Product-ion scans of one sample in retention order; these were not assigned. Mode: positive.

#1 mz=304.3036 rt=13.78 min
Mass: 212.235 289.126 91.052 231.075 213.239 302.196
INTENSITY: 100.00 30.58 28.03 27.39 26.75 26.11

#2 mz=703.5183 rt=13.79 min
Mass: 591.385 592.378 701.610 701.468 701.556 479.258 462.249 146.115 418.304 645.508
INTENSITY: 100.00 75.68 53.25 29.23 27.61 27.29 25.00 18.84 18.84 14.94

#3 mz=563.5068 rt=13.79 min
Mass: 561.487 561.395 523.387 465.409 525.410 209.114 521.398 539.377 118.121 544.305
INTENSITY: 100.00 66.17 63.84 55.37 34.73 30.05 29.09 28.15 27.22 27.22

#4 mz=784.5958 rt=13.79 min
Mass: 279.084 297.095 233.079 251.090 617.400 207.102 729.520 283.260 261.078 187.074
INTENSITY: 100.00 32.93 32.52 18.27 15.66 14.36 13.26 12.55 12.05 10.54

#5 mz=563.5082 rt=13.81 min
Mass: 561.489 561.402 561.605 523.389 465.403 525.396 122.097 463.393 197.029 161.115
INTENSITY: 100.00 69.19 55.15 52.43 49.17 47.57 44.31 43.25 36.76 35.67

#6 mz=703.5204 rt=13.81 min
Mass: 591.384 592.388 479.258 480.262 367.140 461.251 593.393 701.649 701.524 349.120
INTENSITY: 100.00 47.20 42.43 17.58 15.90 15.90 11.78 10.90 9.93 8.26

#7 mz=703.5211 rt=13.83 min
Mass: 703.515 591.389 592.396 479.265 461.253 480.269 593.394 647.448 701.529 481.260
INTENSITY: 100.00 19.80 7.42 7.23 2.33 1.92 1.68 1.07 1.05 1.04

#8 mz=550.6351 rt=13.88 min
Mass: 550.627 509.369 511.395 548.523 535.543 357.234 512.405 449.385 548.618 450.389
INTENSITY: 100.00 6.76 4.80 4.73 4.53 4.19 4.12 3.52 3.31 2.77

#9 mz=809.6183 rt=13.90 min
Mass: 809.612 325.088 807.537 527.357 703.513 130.158 146.118 806.816 96.096 528.359
INTENSITY: 100.00 8.94 8.72 8.36 7.35 6.34 6.12 4.90 4.75 4.75

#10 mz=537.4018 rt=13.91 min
Mass: 497.375 264.267 534.496 535.388 499.395 535.466 463.207 439.396 137.132 495.391
INTENSITY: 100.00 64.23 63.64 58.20 52.14 39.39 37.58 30.30 29.10 27.88

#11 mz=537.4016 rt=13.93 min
Mass: 264.268 535.237 497.377 499.394 455.451 283.287 265.273 463.311 351.798 520.503
INTENSITY: 100.00 43.40 36.60 34.05 27.67 27.23 26.82 25.54 25.11 22.13

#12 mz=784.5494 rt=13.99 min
Mass: 122.096 124.085 123.095 663.449 664.458
INTENSITY: 100.00 11.00 10.11 8.09 6.32

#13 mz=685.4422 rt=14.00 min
Mass: 685.437 683.354
INTENSITY: 100.00 2.42

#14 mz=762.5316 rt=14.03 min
Mass: 663.454 495.266 664.460 551.329 496.271 725.372 439.204 552.330 665.460 100.076
INTENSITY: 100.00 77.59 67.43 39.06 22.57 20.86 19.79 15.81 13.99 13.31

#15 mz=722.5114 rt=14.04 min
Mass: 685.435 686.439 663.451 495.265 551.326 664.456 496.268 552.331 607.388 665.458
INTENSITY: 100.00 27.95 20.81 9.78 6.37 6.30 4.73 4.11 3.43 3.37

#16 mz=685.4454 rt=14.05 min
Mass: 685.436 685.359
INTENSITY: 100.00 0.88

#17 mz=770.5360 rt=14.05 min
Mass: 108.080 109.080 727.379 663.447 770.525 728.368 725.371 110.079 725.427 726.377
INTENSITY: 100.00 19.54 14.64 9.90 9.64 8.54 8.12 7.28 7.02 6.09

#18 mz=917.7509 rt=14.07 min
Mass: 917.744 619.488 259.082 254.096 257.140 857.615 259.114 200.068 257.106 914.770
INTENSITY: 100.00 12.90 8.06 7.71 6.80 6.73 6.59 5.12 4.84 4.84

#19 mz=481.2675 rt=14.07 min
Mass: 481.263 479.248 479.430 431.037 479.728 453.424
INTENSITY: 100.00 19.60 10.39 6.96 6.73 4.84

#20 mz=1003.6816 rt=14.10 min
Mass: 1003.670 1000.705 1001.713 377.123 941.688 395.134 342.136 359.121 943.645 999.709
INTENSITY: 100.00 36.87 34.69 21.09 19.59 12.93 11.83 11.57 10.61 10.61

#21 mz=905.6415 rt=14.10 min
Mass: 905.628 903.622 903.575 245.100 339.108 243.081 609.274 846.621 591.266 537.249
INTENSITY: 100.00 44.46 24.87 21.89 17.30 15.81 13.11 12.16 12.03 10.27

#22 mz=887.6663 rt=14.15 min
Mass: 887.654 609.272 591.257 885.653 610.272 775.535 549.241 608.262 225.139 548.236
INTENSITY: 100.00 58.06 39.75 32.57 24.67 21.94 21.84 21.74 14.97 10.61

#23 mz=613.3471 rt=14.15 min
Mass: 146.118 611.319 611.453 136.111 611.400 128.107 576.493 210.092 122.116 140.068
INTENSITY: 100.00 65.88 46.35 39.01 38.20 29.68 26.03 24.81 23.58 23.18

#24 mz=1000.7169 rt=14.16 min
Mass: 377.124 997.712 943.643 537.388 998.692 359.112 940.690 944.645 305.121 378.122
INTENSITY: 100.00 60.78 60.33 55.92 50.21 39.64 39.19 37.42 37.00 36.54

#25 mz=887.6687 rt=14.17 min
Mass: 885.652 591.269 610.270 775.538 608.259 609.264 644.460 550.258 776.543 884.615
INTENSITY: 100.00 53.83 46.95 43.32 40.47 40.47 40.07 37.24 35.22 30.76

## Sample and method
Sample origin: Cyanobacteria
Mass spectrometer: maXis
Preparation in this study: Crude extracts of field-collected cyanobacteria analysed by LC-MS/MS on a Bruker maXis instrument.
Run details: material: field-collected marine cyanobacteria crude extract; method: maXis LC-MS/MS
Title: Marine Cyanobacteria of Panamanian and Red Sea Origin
